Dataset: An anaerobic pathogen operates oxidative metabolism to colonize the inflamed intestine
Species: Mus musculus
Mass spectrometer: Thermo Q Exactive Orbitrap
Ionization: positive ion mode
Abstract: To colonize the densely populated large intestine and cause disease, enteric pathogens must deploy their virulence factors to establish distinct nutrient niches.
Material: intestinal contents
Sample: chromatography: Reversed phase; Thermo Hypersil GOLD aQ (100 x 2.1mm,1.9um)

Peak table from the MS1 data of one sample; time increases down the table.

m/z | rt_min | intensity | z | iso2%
118.0862 | 24.86 | 2.1e6 | - | -
98.5123 | 24.87 | 2.5e6 | - | -
83.0609 | 24.87 | 1.4e6 | - | -
141.9587 | 24.88 | 1.2e6 | - | -
84.0812 | 24.91 | 7.0e6 | - | -
98.5122 | 24.92 | 2.8e6 | - | -
84.0812 | 24.93 | 6.6e6 | 1 | -
84.0813 | 24.93 | 6.7e6 | 1 | -
98.5122 | 24.93 | 3.0e6 | - | -
89.5071 | 24.93 | 9.8e5 | - | -
83.0609 | 24.95 | 1.4e6 | - | -
84.0812 | 24.95 | 7.1e6 | 1 | -
110.0200 | 24.95 | 2.8e6 | - | -
98.5122 | 24.95 | 2.8e6 | - | -
158.9614 | 24.95 | 1.6e6 | - | -
89.5071 | 24.96 | 9.9e5 | - | -
141.9587 | 24.96 | 1.2e6 | - | -
113.9636 | 24.97 | 1.8e6 | - | -
84.0812 | 24.98 | 7.5e6 | 1 | -
118.0862 | 24.98 | 2.3e6 | - | -
182.9852 | 24.98 | 2.2e6 | 1 | -
110.0199 | 24.98 | 2.7e6 | 1 | -
141.9587 | 24.99 | 1.2e6 | - | -
118.0862 | 25.01 | 2.1e6 | - | -
113.9637 | 25.01 | 1.7e6 | - | -
84.0813 | 25.01 | 6.4e6 | - | -
84.0812 | 25.02 | 7.1e6 | - | -
83.0609 | 25.02 | 1.3e6 | - | -
84.0812 | 25.03 | 7.0e6 | - | -
110.0200 | 25.03 | 2.6e6 | - | -
118.0862 | 25.03 | 2.2e6 | - | -
89.5071 | 25.03 | 9.1e5 | - | -
113.9636 | 25.05 | 1.8e6 | - | -
141.9587 | 25.05 | 1.2e6 | - | -
84.0812 | 25.06 | 7.1e6 | - | -
118.0862 | 25.07 | 1.9e6 | - | -
83.0608 | 25.09 | 1.2e6 | - | -
89.5070 | 25.10 | 9.4e5 | - | -
90.5262 | 25.10 | 8.3e5 | - | -
154.9902 | 25.10 | 9.7e5 | - | -
110.0200 | 25.11 | 2.5e6 | - | -
118.0862 | 25.11 | 1.9e6 | - | -
113.9637 | 25.11 | 1.6e6 | - | -
83.0609 | 25.11 | 1.4e6 | - | -
98.5122 | 25.12 | 3.0e6 | - | -
84.0812 | 25.13 | 7.8e6 | - | -
98.5122 | 25.13 | 3.0e6 | - | -
158.9614 | 25.13 | 1.7e6 | 1 | -
89.5071 | 25.13 | 9.7e5 | - | -
118.0861 | 25.14 | 2.1e6 | - | -
154.9902 | 25.14 | 1.0e6 | - | -
110.0199 | 25.15 | 2.4e6 | - | -
84.0812 | 25.16 | 7.1e6 | - | -
110.0200 | 25.17 | 2.0e6 | - | -
84.0812 | 25.18 | 7.6e6 | - | -
110.0199 | 25.18 | 2.3e6 | - | -
89.5071 | 25.18 | 8.6e5 | - | -
84.0812 | 25.19 | 6.9e6 | - | -
141.9587 | 25.19 | 1.2e6 | - | -
98.5122 | 25.19 | 3.0e6 | - | -
84.0812 | 25.23 | 8.0e6 | - | -
110.0199 | 25.23 | 2.5e6 | - | -
113.9636 | 25.24 | 1.9e6 | - | -
89.5071 | 25.24 | 8.9e5 | - | -
154.9902 | 25.24 | 1.1e6 | - | -
84.0812 | 25.25 | 7.7e6 | - | -
98.5122 | 25.26 | 2.8e6 | - | -
118.0862 | 25.27 | 1.9e6 | - | -
113.9637 | 25.28 | 1.7e6 | - | -
84.0812 | 25.29 | 7.4e6 | 1 | -
118.0861 | 25.29 | 2.2e6 | - | -
84.0812 | 25.30 | 7.7e6 | 1 | -
158.9614 | 25.30 | 1.7e6 | - | -
84.0812 | 25.30 | 7.4e6 | - | -
90.5262 | 25.31 | 8.3e5 | - | -
84.0812 | 25.31 | 7.6e6 | 1 | -
118.0861 | 25.31 | 2.2e6 | - | -
154.9903 | 25.33 | 8.9e5 | - | -
118.0862 | 25.34 | 2.4e6 | - | -
98.5123 | 25.34 | 2.4e6 | - | -
84.0812 | 25.35 | 7.2e6 | - | -
84.0812 | 25.37 | 7.6e6 | - | -
110.0199 | 25.39 | 2.0e6 | - | -
83.0609 | 25.40 | 1.2e6 | - | -
84.0812 | 25.41 | 7.5e6 | - | -
98.5122 | 25.41 | 2.6e6 | - | -
118.0861 | 25.41 | 2.3e6 | - | -
154.9903 | 25.43 | 8.5e5 | - | -
110.0199 | 25.44 | 1.7e6 | - | -
84.0812 | 25.46 | 8.2e6 | 1 | -
98.5122 | 25.46 | 2.7e6 | 1 | -
158.9614 | 25.46 | 1.7e6 | - | -
89.5071 | 25.47 | 8.4e5 | - | -
113.9636 | 25.48 | 1.7e6 | - | -
110.0200 | 25.49 | 2.1e6 | - | -
83.0609 | 25.51 | 1.2e6 | - | -
84.0812 | 25.51 | 7.7e6 | 1 | -
98.5123 | 25.52 | 2.3e6 | - | -
113.9636 | 25.53 | 1.6e6 | - | -
141.9587 | 25.53 | 1.2e6 | - | -
